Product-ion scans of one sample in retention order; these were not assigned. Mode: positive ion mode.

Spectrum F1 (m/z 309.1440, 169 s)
strong [over 10%]: 291.1334 309.1441
weak [up to 10%]: 124.0761 189.0912 204.1024 205.0980 217.0860 218.1185 223.1082 224.1162 229.1326 246.1125 247.1441 248.1288 249.1243 263.1385 265.1557 273.1227 274.1073 291.0965 292.1179 292.1539

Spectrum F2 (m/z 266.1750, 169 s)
strong [over 10%]: 248.1284 266.1750
weak [up to 10%]: 79.0544 105.0700 138.0550 160.0765 176.1064 178.0864 192.1021 202.0866 202.1234 204.1012 206.1181 220.0969 220.1335 221.1288 230.0811 230.1183 234.1145 248.0907 248.1660 249.1248

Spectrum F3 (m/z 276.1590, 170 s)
strong [over 10%]: 276.1595
weak [up to 10%]: 75.0443 85.0286 85.0648 95.0489 108.0809 113.0597 124.0755 161.0956 177.0915 181.0868 195.1013 223.0960 230.1543 231.1484 232.1335 240.1383 241.1078 258.1114 258.1501 259.1091

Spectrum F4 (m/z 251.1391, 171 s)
strong [over 10%]: 215.1184 233.1286 251.1394
weak [up to 10%]: 95.0854 105.0699 122.0598 131.0857 138.0552 140.0706 145.1014 163.0756 176.1072 177.0909 187.1249 192.1018 205.0847 205.1357 206.1176 207.1139 215.0838 233.0949 234.1118

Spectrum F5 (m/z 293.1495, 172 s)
strong [over 10%]: 275.1396 293.1502
weak [up to 10%]: 95.0491 105.0699 109.0648 122.0603 123.0797 138.0911 157.1012 159.0805 161.0959 173.0960 185.0959 187.1113 201.0904 229.1216 231.1492 247.1065 247.1463 249.1616 275.1024 276.1241

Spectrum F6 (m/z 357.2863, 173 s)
strong [over 10%]: 114.0915 227.1759 244.2021 340.2599 357.2863
weak [up to 10%]: 96.0810 121.0647 131.1180 147.0807 173.0958 189.0909 201.0912 203.1071 205.0864 209.1654 247.0969 275.0914 293.1038 321.0977 322.2476 339.1060 339.2756

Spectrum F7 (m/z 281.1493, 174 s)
strong [over 10%]: 147.0918 263.1388 281.1495
weak [up to 10%]: 95.0491 99.0439 105.0698 109.0648 123.0804 124.0759 157.1015 165.1026 175.0755 217.0863 218.0809 218.1171 235.1444 237.1245 245.1294 263.1036 263.1816 264.0867 264.1234

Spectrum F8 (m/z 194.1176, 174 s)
strong [over 10%]: 135.0441 176.1071 194.1178
weak [up to 10%]: 107.0491 148.0758 148.1121 149.0599 150.0919 152.0706 161.0837 166.0861 170.9734 176.0706 176.1434

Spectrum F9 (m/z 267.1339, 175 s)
strong [over 10%]: 231.1134 249.1237 267.1339
weak [up to 10%]: 91.0543 95.0492 105.0699 109.0646 131.0855 147.0803 161.0962 175.0756 189.0907 203.0700 203.1203 204.1018 221.0814 221.1311 222.1122 232.0965 235.1436 249.1600 250.1071

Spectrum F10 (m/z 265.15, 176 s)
strong [over 10%]: 221.1290 229.0977 247.1078 247.1440
weak [up to 10%]: 105.0698 119.0857 131.0857 133.1012 135.0802 159.0798 174.0916 176.1069 177.0903 192.1017 201.1050 203.1191 219.0985 219.1136 229.1328 248.0925 248.1280

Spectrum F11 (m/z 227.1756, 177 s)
strong [over 10%]: 100.1121 209.1650 227.1757
weak [up to 10%]: 83.0857

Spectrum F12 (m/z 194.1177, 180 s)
strong [over 10%]: 135.0441 176.1070 194.1176
weak [up to 10%]: 107.0491 136.0757 148.1122 150.0916 151.0754 160.0802 170.9734 176.0341 176.0707 176.1415

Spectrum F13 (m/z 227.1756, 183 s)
strong [over 10%]: 100.1121 209.1650 227.1757
weak [up to 10%]: 83.0857

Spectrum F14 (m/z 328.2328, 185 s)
strong [over 10%]: 89.0580 89.0641 133.0840 177.1124 283.1749
weak [up to 10%]: 130.1571 195.1229 239.1498 247.0954 264.1237 292.1183 293.1025 310.0938 310.1298 311.1112

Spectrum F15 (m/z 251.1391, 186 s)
strong [over 10%]: 215.1184 233.0950 233.1292 251.1397
weak [up to 10%]: 119.0853 124.0757 131.0855 135.0807 135.0917 150.0779 163.0756 172.0996 177.0915 187.1249 189.1396 191.1065 200.0947 205.0861 206.1175 207.1137 215.0830 234.1130

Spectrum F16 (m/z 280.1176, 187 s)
strong [over 10%]: 216.1019 244.0964 248.0917 262.1069 280.1179
weak [up to 10%]: 124.0759 147.0917 174.0919 188.1070 189.0780 194.0814 202.0863 216.0673 218.0816 220.0975 234.1109 234.1500 252.1228 262.0716 262.1478 262.1819 263.1398

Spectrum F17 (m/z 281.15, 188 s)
strong [over 10%]: 147.0916 165.1025 263.1383 281.1490
weak [up to 10%]: 93.0699 109.0647 119.0855 124.0757 131.0857 135.0803 145.1010 147.0806 163.0388 173.0958 189.0908 217.0865 217.1348 235.1447 245.1259 249.0947 263.1011 264.1233

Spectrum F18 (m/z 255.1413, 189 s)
strong [over 10%]: 141.0369 195.1203 255.1414
weak [up to 10%]: 79.0545 81.0701 85.0108 87.0265 93.0699 95.0856 97.0108 99.0264 101.0420 105.0699 113.0420 119.0857 127.0213 133.1013 159.0477 161.1326 169.1049 209.1363 237.1321

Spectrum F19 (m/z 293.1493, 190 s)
strong [over 10%]: 275.1385 293.1496
weak [up to 10%]: 119.0856 127.0501 159.0807 159.1170 162.0914 173.0961 201.0909 204.1023 230.1175 247.0962 247.1442 248.1278 249.1589 257.1268 258.1133 261.1234 265.1543 275.1018 275.1747 276.1236

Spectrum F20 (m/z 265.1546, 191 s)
strong [over 10%]: 219.1497 247.1442 265.1552
weak [up to 10%]: 84.0809 105.0700 119.0856 124.0758 131.0855 138.1025 145.1012 159.0810 173.0958 177.1030 202.0857 202.1234 203.1189 206.1176 219.1148 220.0971 229.1349 247.1104 248.1268

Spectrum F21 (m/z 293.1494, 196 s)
strong [over 10%]: 275.1388 293.1497
weak [up to 10%]: 124.0757 136.0758 145.1013 147.0917 159.0803 173.0965 187.1118 219.1157 220.1207 230.1174 231.1494 233.1280 247.1458 248.1284 249.1606 257.1259 261.1232 275.0636 275.1026 276.1228

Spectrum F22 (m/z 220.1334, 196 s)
strong [over 10%]: 188.1071 202.1228 220.1338
weak [up to 10%]: 83.0493 93.0700 146.0606 147.0679 148.0759 149.0961 159.1057 160.0757 162.0916 164.0712 167.1071 173.0839 174.0909 174.1278 176.0708 185.1169 190.1232 202.0861 202.1591

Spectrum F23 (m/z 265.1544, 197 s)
strong [over 10%]: 229.1340 247.1443 265.1546
weak [up to 10%]: 91.0543 124.0760 126.0911 131.0853 142.0862 149.0962 157.1014 159.0804 161.0960 162.0913 173.0965 201.0905 201.1384 203.1546 219.1508 220.0973 247.1093 248.0913 248.1282

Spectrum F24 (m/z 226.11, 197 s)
strong [over 10%]: 137.0598 208.0970 209.0811 226.1076
weak [up to 10%]: 81.0701 84.0810 93.0699 109.0646 138.0912 165.0553 166.0864 166.1225 166.1593 180.1013 184.9692 190.0865 208.1324 208.1692

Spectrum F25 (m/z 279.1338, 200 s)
strong [over 10%]: 147.0918 261.1239 279.1342
weak [up to 10%]: 105.0700 109.0646 120.0809 124.0758 145.1013 173.0959 187.0753 187.1120 216.1021 233.1286 234.1125 243.1153 261.0933 261.1595 262.1080

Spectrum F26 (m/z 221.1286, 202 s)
strong [over 10%]: 174.0791 203.1178 221.1289
weak [up to 10%]: 95.0491 105.0699 119.0855 129.0699 133.0647 133.1012 147.0803 147.0920 151.0866 157.1016 161.0598 161.0958 175.0751 175.0877 175.1114 177.1388 203.0821 203.1549 204.1023

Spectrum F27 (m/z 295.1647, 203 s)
strong [over 10%]: 136.0759 250.1439 277.1542 295.1649
weak [up to 10%]: 91.0543 124.0756 133.1013 147.0806 157.1014 161.0961 189.0902 203.1069 206.1173 231.1000 232.0973 249.1154 249.1224 249.1609 263.1399 277.1177 278.1017 278.1386

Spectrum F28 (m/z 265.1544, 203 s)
strong [over 10%]: 229.1341 247.1442 265.1550
weak [up to 10%]: 105.0699 119.0856 131.0858 145.1014 147.0805 150.0916 159.0809 159.1172 173.0968 176.1071 179.1178 191.1066 201.0912 201.1406 219.1019 219.1145 220.0976 247.1071 248.0921

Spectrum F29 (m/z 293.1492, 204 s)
strong [over 10%]: 231.1499 275.1386 293.1495
weak [up to 10%]: 97.0648 119.0857 124.0758 135.0801 136.0761 150.0916 152.0706 159.0802 173.0961 187.1116 201.0900 229.0862 243.1130 247.1435 257.1258 261.1235 275.1028 276.0872 276.1207

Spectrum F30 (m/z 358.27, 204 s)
strong [over 10%]: 114.0915 227.1758 228.1597 245.1861 341.2439 358.2703
weak [up to 10%]: 87.0443 89.0599 96.0809 103.0391 132.1020 133.0861 209.1651 259.0969 277.1071 295.1180 305.1014 305.1379 322.2484 323.1128 340.2593 341.1230

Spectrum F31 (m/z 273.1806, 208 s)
strong [over 10%]: 114.0915
weak [up to 10%]: 85.0650 86.0601 87.0443 97.0650 104.0709 135.0806 149.0601 162.0914 165.0665 167.0708 170.1173 181.0864 191.1070 200.1072 200.1284 209.0809 214.0863 217.1555 228.1024 255.1125 255.1713

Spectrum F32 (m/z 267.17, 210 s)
strong [over 10%]: 117.0547 231.1495 249.1600 267.1701
weak [up to 10%]: 89.0598 93.0699 105.0699 119.0856 133.0860 133.1013 161.0958 175.0754 179.1194 189.0909 203.1062 203.1547 205.1705 221.0791 222.1129 249.0725 249.1225 250.1070

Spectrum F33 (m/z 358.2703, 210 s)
strong [over 10%]: 114.0913 227.1756 228.1595 245.1859 341.2437 358.2701
weak [up to 10%]: 79.0544 87.0441 89.0597 96.0808 103.0390 113.1073 115.0753 131.0703 132.1019 133.0859 209.1648 322.2486 340.2596 341.1798

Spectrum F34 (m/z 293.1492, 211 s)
strong [over 10%]: 275.1390 293.1493
weak [up to 10%]: 97.0651 119.0854 124.0758 133.1011 136.0758 138.0915 159.1171 187.1118 229.0838 229.1329 230.1174 243.1141 247.1438 248.1265 249.1596 257.1299 258.1122 261.1238 275.1036 276.1223

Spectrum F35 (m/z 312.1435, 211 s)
strong [over 10%]: 161.0966 193.1225 220.0973 248.1285 250.1440 266.1035 266.1388 276.1233 294.0973 294.1337 294.1724 312.1448
weak [up to 10%]: 95.0854 119.0859 133.1012 180.1023 220.1329 230.1184 248.0923 262.0723 276.0880 295.1236

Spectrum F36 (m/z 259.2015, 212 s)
strong [over 10%]: 114.0914 129.0910 146.1176 242.1751 259.2015
weak [up to 10%]: 79.0544 96.0808 97.0649 227.1756 241.1912

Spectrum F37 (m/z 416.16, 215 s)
strong [over 10%]: 215.1063 243.1014 245.1176 261.1118 271.0966 273.1118 289.1066 299.0904 307.1162 317.1017 317.1383 321.0967 335.1123 335.1494 345.1024 345.1334 353.1233 363.1071 363.1446 381.1159 381.1560 399.1252

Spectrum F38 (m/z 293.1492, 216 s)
strong [over 10%]: 275.1390 293.1498
weak [up to 10%]: 124.0761 138.0914 145.1014 159.1171 162.0917 173.0959 187.1106 205.0972 229.1352 230.1178 231.1504 233.1290 234.1127 247.1450 248.1275 249.1599 257.1301 258.1121 261.1233 276.1221

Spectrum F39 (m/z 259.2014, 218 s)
strong [over 10%]: 86.0603 93.0699 97.0650 99.0441 101.0598 114.0915 118.0861 123.0805 129.0910 135.0805 142.0864 146.1179 149.0961 160.0970 177.0912 181.0860 195.1015 214.1438 223.0964 231.1703 242.1754 259.2052

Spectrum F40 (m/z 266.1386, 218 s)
strong [over 10%]: 194.1175 230.1177 248.1281 266.1388
weak [up to 10%]: 85.0286 105.0700 122.0963 124.0756 154.1233 176.1063 180.1382 188.1079 202.1225 204.1019 204.1389 206.0816 220.0979 220.1321 222.1128 230.0837 248.0919 248.1678

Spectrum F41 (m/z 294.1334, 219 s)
strong [over 10%]: 230.1178 248.1278 276.1225 294.1332
weak [up to 10%]: 202.1228 258.1120

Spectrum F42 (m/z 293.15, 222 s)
strong [over 10%]: 275.1392 293.1492
weak [up to 10%]: 124.0760 145.1016 152.0706 157.1014 159.1169 161.0961 173.0962 187.1119 201.0898 202.1227 229.1333 230.1191 246.0999 247.0984 247.1462 248.1279 257.1250 261.1232 275.1017 276.1226

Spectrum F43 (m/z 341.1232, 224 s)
strong [over 10%]: 109.0650 119.0855 147.0808 173.0965 175.0755 189.0912 203.1070 215.1069 217.0866 231.1024 235.0953 249.1101 259.0966 263.1391 277.1076 295.1209 305.1024 305.1382 309.1432 323.1117 323.1612 341.1227

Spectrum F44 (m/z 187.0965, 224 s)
strong [over 10%]: 83.0494 101.0598 111.0442 129.0547 187.0969
weak [up to 10%]: 81.0702 85.0287 85.0650 95.0856 99.0806 109.0650 123.0805 127.0754 141.0910 147.0653 151.1119 169.0862

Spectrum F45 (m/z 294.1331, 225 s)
strong [over 10%]: 230.1177 248.1279 276.1227 294.1332
weak [up to 10%]: 87.0443 124.0757 125.0599 155.1068 202.1229 241.1435 247.0835 248.0910 250.1429 258.1124 276.0895

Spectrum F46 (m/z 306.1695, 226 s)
strong [over 10%]: 274.1437 288.1595 306.1696
weak [up to 10%]: 96.0809 107.0856 109.0649 119.0857 173.0594 205.0864 214.0865 225.1127 228.1387 253.1071 256.1334 260.1645 262.1801 271.1172 274.0348 274.1086 288.0885 288.1247 288.1948

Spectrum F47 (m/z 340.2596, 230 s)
strong [over 10%]: 96.0808 113.1073 114.0914 209.1649 227.1756 322.2487 340.2597
weak [up to 10%]: 226.1916 228.1595

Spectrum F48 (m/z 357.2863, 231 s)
strong [over 10%]: 209.1650 227.1758 322.2489 340.2600
weak [up to 10%]: 96.0809 113.1075 114.0915 226.1917

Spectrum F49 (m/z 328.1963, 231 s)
strong [over 10%]: 89.0599 117.0547 133.0861 311.1699
weak [up to 10%]: 87.0443 103.0390 161.0811 177.1124 310.1305

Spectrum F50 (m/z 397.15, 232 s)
strong [over 10%]: 109.0651 157.1013 189.0917 199.1118 201.0907 215.1076 227.1071 231.1021 232.9468 241.1225 255.1024 269.1172 273.1122 287.1275 297.1119 301.1073 315.1229 333.1340 343.1180 351.1480 361.1305 379.1441

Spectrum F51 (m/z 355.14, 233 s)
strong [over 10%]: 157.1012 163.0753 173.0966 185.0960 187.1118 189.0912 199.1113 201.0915 203.1068 227.1071 229.1223 231.1020 245.1170 259.0962 273.1123 277.1078 291.1233 301.1065 319.1186 337.1293 338.1248 355.1361

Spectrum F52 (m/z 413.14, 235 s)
strong [over 10%]: 95.0495 109.0648 147.0807 227.1079 231.1018 241.1235 243.1004 257.1177 271.0965 285.1120 289.1071 303.1219 313.1061 313.1425 317.1016 331.1178 349.1291 359.1106 377.1212 395.1277 395.1851 396.1251

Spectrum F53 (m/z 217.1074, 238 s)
strong [over 10%]: 83.0494 111.0442 115.0755 129.0548 143.0704 217.1065
weak [up to 10%]: 97.0650 101.0598 111.0803 119.0855 123.0807 139.0759 143.0855 147.0654 155.0703 157.0864 157.1015 161.0810 171.0803 171.1040 171.1172 173.0811

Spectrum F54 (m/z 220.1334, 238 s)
strong [over 10%]: 173.0837 188.1071 220.1339
weak [up to 10%]: 133.0521 146.0602 147.0676 148.0757 149.0471 160.0756 162.0914 164.0708 174.0912 190.1227 202.0860 202.1224

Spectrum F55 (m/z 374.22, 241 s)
strong [over 10%]: 77.0056 95.0160 145.0681 147.0473 189.0942 233.1201 321.1730 339.1080
weak [up to 10%]: 121.0317 191.0728 247.0962 265.1079 275.0944 275.1267 293.1019 293.1384 303.1224 311.1126 321.0970 321.1332 339.1449 357.1136

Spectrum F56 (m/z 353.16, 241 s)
strong [over 10%]: 145.1010 157.1014 159.0809 173.0959 187.1118 199.1116 201.0914 215.1071 229.0865 229.1221 243.1008 261.1120 271.0970 271.1319 289.1074 289.1436 307.1187 317.1024 317.1388 335.1143 335.1537 353.1616

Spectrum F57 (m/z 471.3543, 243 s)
strong [over 10%]: 114.0914 227.1757 228.1596 358.2704 471.3544
weak [up to 10%]: 79.0545 96.0808 113.1074 115.0754 132.1020 209.1650 210.1489 226.1917 245.1860 322.2489 340.2598 341.2439 435.3340 453.3439 454.3277

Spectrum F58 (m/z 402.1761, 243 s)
strong [over 10%]: 89.0599 133.0859 233.1179 257.1175 261.1121 275.1279 285.1118 289.1067 293.1017 303.0859 303.1224 321.0967 321.1332 331.1173 339.1074 339.1448 349.0918 349.1286 349.1660 367.1013 367.1395 385.1510

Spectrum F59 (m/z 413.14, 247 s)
strong [over 10%]: 109.0646 175.0756 199.1116 201.0909 215.1072 243.1020 271.0959 275.1272 285.1120 289.1063 303.1229 313.1061 317.1019 331.1175 331.1536 349.1300 359.1109 359.1493 377.1195 377.1692 395.1288 413.1375

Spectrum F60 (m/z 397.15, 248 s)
strong [over 10%]: 143.0851 157.1010 173.0964 199.1113 215.1072 227.1070 229.1220 241.1222 255.1021 259.0952 269.1169 273.1119 287.1271 297.1114 315.1217 319.1183 333.1335 343.1186 351.1478 361.1289 379.1400 397.1476

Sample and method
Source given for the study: environmental samples
Acquired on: Q Exactive
Study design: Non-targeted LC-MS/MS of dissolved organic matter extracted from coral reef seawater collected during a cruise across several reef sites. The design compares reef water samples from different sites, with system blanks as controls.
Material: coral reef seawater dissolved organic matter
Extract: PPL solid phase extraction
Setting: coral reef
Project: Coral Reef DOM - HRAMP
